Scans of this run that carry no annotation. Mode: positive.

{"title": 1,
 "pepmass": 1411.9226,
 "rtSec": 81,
 "x": [495.330,717.455,718.461,496.333,410.840,699.447,477.326,389.187,739.783,586.652,591.324,433.813],
 "intensity": [100,66,33,24,6,6,6,6,5,5,5,5]}

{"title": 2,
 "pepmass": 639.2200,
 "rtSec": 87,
 "x": [637.228,639.227,601.254,587.215,619.219,602.252,521.159,159.048,565.230,140.068,620.221,603.233,583.246,503.536,177.057,471.875,599.265,238.996,117.058,140.886],
 "intensity": [100,73,34,17,13,12,5,5,5,4,4,4,4,3,3,3,3,3,3,2]}

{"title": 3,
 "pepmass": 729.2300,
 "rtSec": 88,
 "x": [729.230,693.256,727.262,695.256,694.254,711.216,657.276,713.219,691.273,159.047,195.003,675.241,611.169,712.226,177.058,613.156,101.060,402.983,376.675,486.924,353.120,117.092],
 "intensity": [100,25,15,7,6,6,6,4,3,3,3,2,2,1,1,1,1,1,1,1,1,1]}

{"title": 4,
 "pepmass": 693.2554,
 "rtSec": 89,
 "x": [92.091,81.071,675.284,107.086,691.294,93.071,97.065,95.050,57.071,145.102,123.081,99.081,144.839,464.902,657.269,520.964,408.318,554.551,325.004,71.086,69.071,473.711],
 "intensity": [100,89,87,85,61,61,55,49,49,49,48,47,47,46,43,43,43,42,41,40,40,39]}

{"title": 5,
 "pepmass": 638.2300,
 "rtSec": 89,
 "x": [638.233,601.257,602.258,619.215,565.231,583.247,620.224,501.512,159.048,621.218,440.971,101.060,232.764,135.011,138.832,106.127],
 "intensity": [100,80,26,26,15,11,9,8,7,7,7,7,6,6,6,6]}

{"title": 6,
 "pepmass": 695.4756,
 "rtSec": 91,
 "x": [693.284,675.284,657.284,121.102,677.218,522.524,390.220,645.270,159.048,135.117,123.863,105.071,203.984],
 "intensity": [100,6,5,5,4,4,4,4,3,3,3,3,3]}

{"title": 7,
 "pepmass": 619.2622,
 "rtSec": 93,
 "x": [619.263,601.254,583.237,177.057,507.476,241.786,203.075,134.843,157.874,50.939],
 "intensity": [100,12,11,3,3,3,3,3,2,2]}

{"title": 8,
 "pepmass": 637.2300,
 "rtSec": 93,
 "x": [637.228,601.250,501.201,583.244,433.116,617.164,513.159,95.086,91.910,288.750],
 "intensity": [100,25,7,7,6,6,6,5,5,5]}

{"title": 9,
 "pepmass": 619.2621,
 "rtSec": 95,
 "x": [619.264,92.084,159.047,353.125,382.664,85.000,125.860],
 "intensity": [100,9,6,6,5,5,4]}

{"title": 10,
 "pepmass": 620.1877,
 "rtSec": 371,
 "x": [190.051,140.069,218.058,191.054,130.978,168.069,192.047,132.102,176.129,211.106],
 "intensity": [100,21,14,7,5,3,3,3,2,2]}

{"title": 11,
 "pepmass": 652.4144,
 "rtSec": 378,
 "x": [190.051,218.058,89.060,292.944,281.257,240.040,259.820,69.093,64.961],
 "intensity": [100,11,11,6,6,5,5,5,4]}

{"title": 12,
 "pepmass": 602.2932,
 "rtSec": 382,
 "x": [190.051,570.263,542.273,571.271,130.978,351.201,169.987,246.085,464.675,369.680],
 "intensity": [100,22,10,10,8,8,7,6,6,6]}

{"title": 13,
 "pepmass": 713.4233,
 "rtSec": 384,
 "x": [190.051,216.123,515.135,391.122,169.987,168.069,362.015,218.060,345.189,304.896,205.046,84.082,114.985],
 "intensity": [100,41,10,9,9,9,8,8,8,7,7,7,6]}

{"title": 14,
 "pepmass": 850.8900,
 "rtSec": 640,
 "x": [831.449,434.240,832.448,530.274,548.285,503.261,127.098,833.449,229.155,531.275,786.422,353.194,435.244,337.187,293.125,787.431,462.233,394.210,325.199,461.249,224.103,284.173],
 "intensity": [100,66,66,55,34,29,29,29,28,19,18,18,11,9,9,9,8,8,7,7,7,6]}

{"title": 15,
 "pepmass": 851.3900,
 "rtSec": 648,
 "x": [831.449,832.449,434.242,530.273,503.263,849.455,833.443,127.098,229.155,479.259,548.282,435.243,786.428,224.103,337.189,531.276,353.193,256.177,394.209,486.237,815.422,514.243],
 "intensity": [100,77,58,55,34,27,24,24,24,23,23,22,21,20,19,12,10,9,9,9,9,9]}

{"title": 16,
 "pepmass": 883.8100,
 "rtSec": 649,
 "x": [804.330,805.333,806.328,786.322,439.122,323.988,379.334,300.210,193.237,173.062],
 "intensity": [100,62,58,13,7,7,6,6,6,5]}

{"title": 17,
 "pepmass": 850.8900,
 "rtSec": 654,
 "x": [831.449,832.449,434.239,530.274,503.264,531.277,127.098,833.452,786.420,229.155,224.103,337.186,256.177,548.284,435.243,394.212,353.193,787.427,736.377,504.260,292.140,293.126],
 "intensity": [100,74,68,40,34,28,27,22,19,19,19,19,18,18,17,16,10,10,9,8,8,8]}

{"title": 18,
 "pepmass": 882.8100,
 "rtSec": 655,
 "x": [804.329,805.329,214.005,786.316,195.149,770.013,490.080,212.008,204.156,175.897],
 "intensity": [100,34,12,11,7,7,7,5,4,4]}

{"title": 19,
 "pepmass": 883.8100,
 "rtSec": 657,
 "x": [804.330,806.326,805.334,786.323,517.964,212.007,518.037],
 "intensity": [100,54,45,10,7,7,6]}

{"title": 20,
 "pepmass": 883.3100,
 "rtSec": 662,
 "x": [804.329,805.339,212.008,214.005,786.326,337.154,195.151,469.826,683.796,300.677,311.260,173.868],
 "intensity": [100,55,11,10,10,6,6,6,5,5,4,4]}

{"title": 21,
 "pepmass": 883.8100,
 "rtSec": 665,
 "x": [804.329,806.329,805.329,212.007,214.004,786.320,600.444,478.045,195.150,531.383,198.129,132.146],
 "intensity": [100,50,49,11,10,7,6,6,5,5,4,3]}

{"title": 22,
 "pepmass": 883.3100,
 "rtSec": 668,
 "x": [804.332,805.336,212.008,786.319,214.005,749.642,654.388,507.389,343.018,207.113,211.911,195.151,165.067],
 "intensity": [100,45,18,16,15,6,6,5,4,4,3,3,3]}

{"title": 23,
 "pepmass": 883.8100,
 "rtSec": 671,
 "x": [804.331,806.328,805.334,212.007,214.005,786.320,225.093,787.325,739.446,207.112,127.098,284.748,137.964],
 "intensity": [100,64,42,24,24,9,8,7,6,5,4,4,3]}

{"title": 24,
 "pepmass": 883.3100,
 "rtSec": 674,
 "x": [804.329,805.337,214.006,212.007,786.316,225.091,207.113,827.488,827.879,591.227,224.108,254.845,329.893,197.097],
 "intensity": [100,32,25,22,7,6,6,4,4,4,4,3,3,3]}

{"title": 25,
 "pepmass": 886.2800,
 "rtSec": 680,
 "x": [806.328,804.331,807.331,805.323,214.005,788.318,789.309,729.523,195.150,478.743,727.293,235.799,233.098,151.869,123.903,137.935],
 "intensity": [100,55,55,34,16,9,6,6,5,5,5,4,4,3,3,2]}

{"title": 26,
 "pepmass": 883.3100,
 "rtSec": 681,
 "x": [804.329,805.333,214.006,212.007,786.318,225.091,224.107,200.107,242.118,428.075,567.702,445.187,502.732,385.187,165.804,218.775,127.099,174.973,190.772,158.966,171.199,135.977],
 "intensity": [100,55,41,33,8,8,7,6,6,5,5,4,4,4,4,4,3,3,3,3,3,3]}

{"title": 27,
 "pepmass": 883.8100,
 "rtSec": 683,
 "x": [804.330,806.328,214.005,212.007,805.335,786.326,207.113,242.119,776.329,788.314,195.150,225.091,428.138,415.914,197.097,752.876,419.450,168.197,190.100,224.107,184.075,215.180],
 "intensity": [100,63,51,49,48,9,9,7,7,7,6,6,6,5,5,5,5,5,4,4,4,4]}

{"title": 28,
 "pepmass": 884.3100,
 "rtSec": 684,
 "x": [806.329,804.329,805.334,212.007,214.006,786.315,788.320,197.096,195.150,213.160,787.326,242.118,200.107,241.827,663.372,656.528,225.091,144.081,329.965,297.787,200.183,208.118],
 "intensity": [100,84,41,39,39,11,10,8,8,7,6,6,6,5,5,5,5,5,5,4,4,4]}

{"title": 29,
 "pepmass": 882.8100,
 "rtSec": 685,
 "x": [804.331,212.007,214.005,805.331,207.114,225.091,161.093,197.097,786.312,215.008,603.199,555.673,190.097,224.108,171.076,256.177,169.061,217.897,127.098,197.130],
 "intensity": [100,57,47,31,9,9,7,6,6,6,6,6,6,6,5,5,4,4,4,4]}

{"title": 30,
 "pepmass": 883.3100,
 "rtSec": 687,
 "x": [804.330,214.005,212.008,805.335,225.090,207.113,242.118,197.097,224.109,786.318,449.170,732.271,342.051,161.092,315.757,388.879,213.010,159.079,131.018,131.083],
 "intensity": [100,65,49,36,19,11,10,10,10,8,7,7,6,6,5,5,5,4,4,3]}

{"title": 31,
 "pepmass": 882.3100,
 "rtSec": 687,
 "x": [804.330,212.007,214.005,225.091,786.314,207.113,197.096,224.107,761.752,499.147,333.920,271.104,388.270,213.010,189.086,367.191,182.981,152.061,127.098,125.070,141.066],
 "intensity": [100,53,49,19,11,9,9,7,5,5,5,5,5,4,4,4,4,3,3,3,3]}

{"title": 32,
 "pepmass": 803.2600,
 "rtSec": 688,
 "x": [120.081,209.097,212.007,181.101,214.005,252.242,455.547,166.078,547.747,165.070,305.001,111.063,114.982,113.061],
 "intensity": [100,66,21,18,16,11,11,11,10,10,8,5,4,4]}

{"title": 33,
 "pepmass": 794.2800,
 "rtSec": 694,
 "x": [209.097,120.081,181.101,165.069,226.121,184.113,347.148,210.099,332.125,166.078,212.007,192.942,182.150,186.125],
 "intensity": [100,68,48,18,14,13,11,11,11,11,10,9,8,7]}

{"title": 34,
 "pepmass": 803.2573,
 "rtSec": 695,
 "x": [120.081,209.097,214.006,181.102,212.007,166.078,226.123,165.069,210.100,236.066,521.836,161.092,121.084],
 "intensity": [100,87,39,28,25,16,11,10,7,7,7,5,4]}

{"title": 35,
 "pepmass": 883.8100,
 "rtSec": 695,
 "x": [804.327,214.005,212.007,806.329,805.333,207.113,225.091,242.117,197.097,196.113,224.107,248.123,144.065,141.066,213.011,215.008,181.102,201.102,200.107,320.127,209.096,210.101],
 "intensity": [100,92,81,53,35,31,28,15,14,11,11,11,10,9,9,9,8,8,8,7,7,7]}

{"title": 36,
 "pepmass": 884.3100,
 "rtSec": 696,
 "x": [214.005,806.328,804.328,212.008,805.332,225.091,209.097,788.323,786.315,224.107,787.308,197.097,201.102,215.009,242.118,481.492,411.877,207.113,589.761,196.111,240.103,144.066],
 "intensity": [100,95,93,67,49,31,11,11,10,10,10,10,10,9,9,8,8,8,7,7,7,7]}

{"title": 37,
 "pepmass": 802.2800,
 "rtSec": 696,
 "x": [209.096,120.081,181.102,214.005,212.007,166.078,226.123,165.068,210.100,790.408,780.756,207.113,194.073,738.454,330.097,205.082,183.088,121.084,211.249,193.920,144.864],
 "intensity": [100,90,43,29,27,27,12,11,7,7,7,6,6,6,6,6,6,5,5,5,4]}

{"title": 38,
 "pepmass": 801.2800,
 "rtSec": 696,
 "x": [120.081,209.097,181.102,212.007,166.078,210.099,214.005,191.087,342.112,211.083,165.069,226.122,448.142,236.065,662.713,194.072,184.113,179.085,113.034],
 "intensity": [100,99,45,35,24,12,12,8,8,8,7,7,7,6,6,6,5,5,3]}

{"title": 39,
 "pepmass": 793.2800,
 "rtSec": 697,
 "x": [209.097,120.081,181.101,210.100,194.073,226.124,165.068,166.078,212.007,482.096,236.069,214.005,506.548,307.812,336.996,322.771,130.008,123.936],
 "intensity": [100,82,57,13,10,9,8,8,8,7,7,7,7,7,6,6,4,4]}

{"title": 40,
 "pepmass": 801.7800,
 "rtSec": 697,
 "x": [209.097,120.081,181.102,214.006,166.078,212.007,165.068,191.085,210.099,347.240,268.101,211.083,208.072,218.056,166.062,141.118],
 "intensity": [100,87,42,24,24,21,9,7,6,6,6,6,5,5,4,3]}

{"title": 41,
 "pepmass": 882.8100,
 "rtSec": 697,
 "x": [804.329,214.006,212.007,225.091,805.328,224.107,197.097,242.117,209.096,200.107,207.113,161.093,809.248,340.162,181.101,406.419,240.101,485.253,183.081,166.078,215.008,141.067],
 "intensity": [100,96,93,32,25,14,14,14,13,12,10,8,8,8,7,7,7,6,6,6,5,4]}

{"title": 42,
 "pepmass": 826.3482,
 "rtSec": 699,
 "x": [209.097,181.101,120.081,166.078,226.123,684.631,312.780,422.866,165.070,182.103],
 "intensity": [100,67,46,38,22,13,11,11,9,9]}

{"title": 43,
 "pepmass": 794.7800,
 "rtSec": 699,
 "x": [209.096,120.081,181.102,166.078,226.123,165.069,210.099,214.005,341.119,194.072,654.439,375.919,675.269,280.092,428.265,469.816,191.085,184.112],
 "intensity": [100,94,43,39,14,14,13,12,9,8,8,8,8,8,7,7,6,6]}

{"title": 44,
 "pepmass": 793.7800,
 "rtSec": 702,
 "x": [209.097,120.081,181.101,226.124,166.078,210.100,165.069,211.084,332.124,182.105,194.073,436.185,191.086,342.029,236.066,212.009,418.873,234.090,285.913,121.084,192.966],
 "intensity": [100,74,45,20,20,18,9,8,7,6,6,6,6,5,5,5,5,5,5,4,4]}

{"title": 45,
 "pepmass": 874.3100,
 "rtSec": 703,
 "x": [209.097,181.102,166.078,165.070,226.123,256.177,194.073,127.098,816.400,368.168,363.252,181.134,210.099,225.090,197.129,212.008,303.283,191.085,199.134,214.005],
 "intensity": [100,66,53,19,15,14,13,11,10,9,9,9,8,8,8,8,8,8,7,7]}

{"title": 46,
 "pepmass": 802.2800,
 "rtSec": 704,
 "x": [209.096,120.081,181.101,166.078,212.007,165.069,226.122,214.005,210.100,194.073,341.120,211.083,121.085,219.091,184.112,207.113,182.104,360.122,332.122,296.131,695.298,236.066],
 "intensity": [100,91,51,28,21,20,15,15,13,8,8,7,6,6,6,5,5,4,4,4,4,4]}

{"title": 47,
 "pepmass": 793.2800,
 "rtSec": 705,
 "x": [209.096,120.081,181.102,166.078,226.123,210.100,165.070,211.083,194.073,212.007,214.005,268.132,341.121,727.303,191.085,121.084,325.811,129.071,166.063,179.086,172.075,119.024],
 "intensity": [100,71,43,21,19,17,9,6,6,5,5,5,5,5,4,4,4,3,3,3,3,2]}

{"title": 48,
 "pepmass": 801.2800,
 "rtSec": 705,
 "x": [209.096,120.081,181.101,166.078,212.007,165.069,226.123,214.005,194.073,210.100,219.093,211.082,184.112,341.121,191.085,332.125,182.105,360.120,207.113,504.190,183.089,423.992],
 "intensity": [100,88,50,26,21,19,18,17,16,8,6,6,5,5,4,4,4,4,4,4,4,3]}

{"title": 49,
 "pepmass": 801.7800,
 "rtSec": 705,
 "x": [209.096,120.081,181.101,166.078,226.123,214.005,165.069,212.008,210.100,341.123,184.113,194.073,191.086,121.085,268.105,678.365,332.121,364.427,144.066,207.113,341.167,299.310],
 "intensity": [100,87,52,25,20,18,18,13,13,8,7,7,6,6,4,4,4,4,4,4,4,3]}

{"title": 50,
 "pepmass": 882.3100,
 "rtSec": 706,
 "x": [212.007,214.005,804.323,209.097,207.113,181.101,225.091,197.096,224.106,166.078,340.163,242.117,194.073,368.156,579.159,435.123,213.011,182.105,196.113,428.296,179.085,190.098],
 "intensity": [100,79,69,65,35,30,29,27,27,17,11,11,10,9,9,8,8,8,7,7,7,6]}

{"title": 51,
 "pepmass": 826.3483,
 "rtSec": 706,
 "x": [209.096,181.102,166.078,120.081,165.070,210.100,194.073,182.105,226.123,191.085,573.564,690.611,817.642,337.182,179.154,129.069],
 "intensity": [100,64,47,33,26,14,13,11,9,9,8,7,7,6,6,4]}

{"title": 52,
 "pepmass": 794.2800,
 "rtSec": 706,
 "x": [209.096,120.081,181.101,166.078,226.123,210.100,332.126,194.073,325.126,211.083,165.069,341.120,182.104,191.085,578.208,334.319,219.093,184.112,234.089,212.009,183.088,280.094],
 "intensity": [100,75,53,23,20,17,9,9,8,7,7,5,5,5,5,4,4,4,4,4,4,4]}

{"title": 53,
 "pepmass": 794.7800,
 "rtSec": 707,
 "x": [209.096,120.081,181.101,166.078,165.069,194.073,226.123,210.101,121.085,341.123,219.091,566.125,325.128,212.008,184.113,196.062,258.261,280.094,191.086,311.826,214.005,211.083],
 "intensity": [100,82,48,20,18,16,10,10,8,6,6,6,6,6,5,4,4,4,4,4,4,4]}

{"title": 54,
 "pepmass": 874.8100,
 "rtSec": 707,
 "x": [209.096,181.101,166.078,165.070,226.123,210.100,184.112,212.008,194.073,214.005,191.085,182.105,167.083,767.240,740.912,821.782,514.241,808.393,297.766,614.182,219.092,527.593],
 "intensity": [100,74,53,33,25,18,10,10,9,9,9,8,8,6,5,5,5,5,5,5,5,5]}

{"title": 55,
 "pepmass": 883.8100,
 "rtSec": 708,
 "x": [214.005,209.096,212.007,804.335,181.102,806.329,805.328,224.107,207.113,166.078,165.070,225.091,197.097,169.102,868.393,226.123,201.104,719.311,179.085,340.161,194.074,681.714],
 "intensity": [100,91,90,73,51,41,33,18,18,17,17,17,13,12,12,11,11,10,10,8,8,8]}

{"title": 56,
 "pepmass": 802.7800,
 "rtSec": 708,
 "x": [209.096,120.081,181.101,166.078,214.005,226.123,212.007,194.073,165.068,211.083,210.100,219.092,183.088,182.105,236.068,341.123,378.366,121.085,610.572,332.124,296.132,268.102],
 "intensity": [100,90,47,23,18,18,16,16,8,7,7,7,6,5,5,5,5,4,4,4,4,4]}

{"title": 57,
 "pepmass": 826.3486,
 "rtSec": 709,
 "x": [209.096,181.102,166.078,120.081,194.073,165.070,210.100,226.123,182.106,212.008,219.092,420.247,340.162,173.080,191.086,153.069,144.067,274.761,167.083,179.085,134.097],
 "intensity": [100,66,45,30,22,21,19,9,6,5,5,5,5,5,5,5,5,4,4,4,4]}

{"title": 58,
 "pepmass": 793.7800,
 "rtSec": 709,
 "x": [209.096,120.081,181.101,166.078,226.123,165.068,210.100,194.073,182.105,184.113,214.005,191.085,482.954,212.007,325.128,218.056,465.366,236.067,219.091,423.355,211.084,246.186],
 "intensity": [100,71,61,30,20,17,16,7,7,5,5,5,5,5,5,4,4,4,4,4,4,3]}

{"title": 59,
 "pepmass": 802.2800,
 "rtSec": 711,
 "x": [209.096,120.081,181.101,166.078,226.123,210.099,165.069,194.073,212.008,214.005,182.106,211.083,191.086,121.084,227.127,184.112,268.106,167.084,332.127,219.091,218.055,183.087],
 "intensity": [100,93,57,31,21,18,17,15,13,8,6,5,5,5,5,5,4,4,4,4,3,3]}

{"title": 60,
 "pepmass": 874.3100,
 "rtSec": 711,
 "x": [209.096,181.102,166.078,165.070,226.123,194.073,210.100,212.008,191.085,214.005,184.112,340.163,182.104,179.086,219.093,167.083,225.091,226.142,430.070,256.176,127.098,231.184],
 "intensity": [100,78,60,29,29,28,18,16,13,8,8,8,7,6,5,5,5,4,4,3,3,3]}

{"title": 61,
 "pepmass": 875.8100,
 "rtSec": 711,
 "x": [209.097,181.102,166.078,165.070,226.123,194.073,210.100,214.004,182.104,191.086,184.112,212.008,340.163,734.333,167.082,153.069,437.822,179.085,219.091,642.588,358.911,208.110],
 "intensity": [100,80,46,31,22,21,21,13,7,7,6,6,5,4,4,4,4,4,4,4,3,3]}

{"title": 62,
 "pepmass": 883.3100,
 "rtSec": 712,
 "x": [209.096,181.101,214.005,804.329,212.007,166.078,165.070,224.107,225.090,210.100,194.073,207.113,226.123,191.085,182.105,196.112,197.096,805.331,741.686,340.161,557.505,418.700],
 "intensity": [100,64,48,46,46,43,25,22,20,20,12,10,9,9,9,8,8,7,7,6,5,5]}

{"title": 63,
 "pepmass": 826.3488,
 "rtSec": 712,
 "x": [209.096,181.101,166.078,165.070,120.081,194.073,210.100,226.121,191.086,219.092,182.105,712.318,134.097,227.126,214.006,277.318,184.112,325.780,166.108],
 "intensity": [100,63,45,22,22,18,17,11,6,6,5,5,5,4,4,4,3,3,3]}

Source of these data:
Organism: Theonella swinhoei
Mass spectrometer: Q Exactive
Preparation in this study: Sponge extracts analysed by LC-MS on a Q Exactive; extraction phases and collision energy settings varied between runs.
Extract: 3-phase extraction
Dataset: Theonella swinhoei (white chemotype)
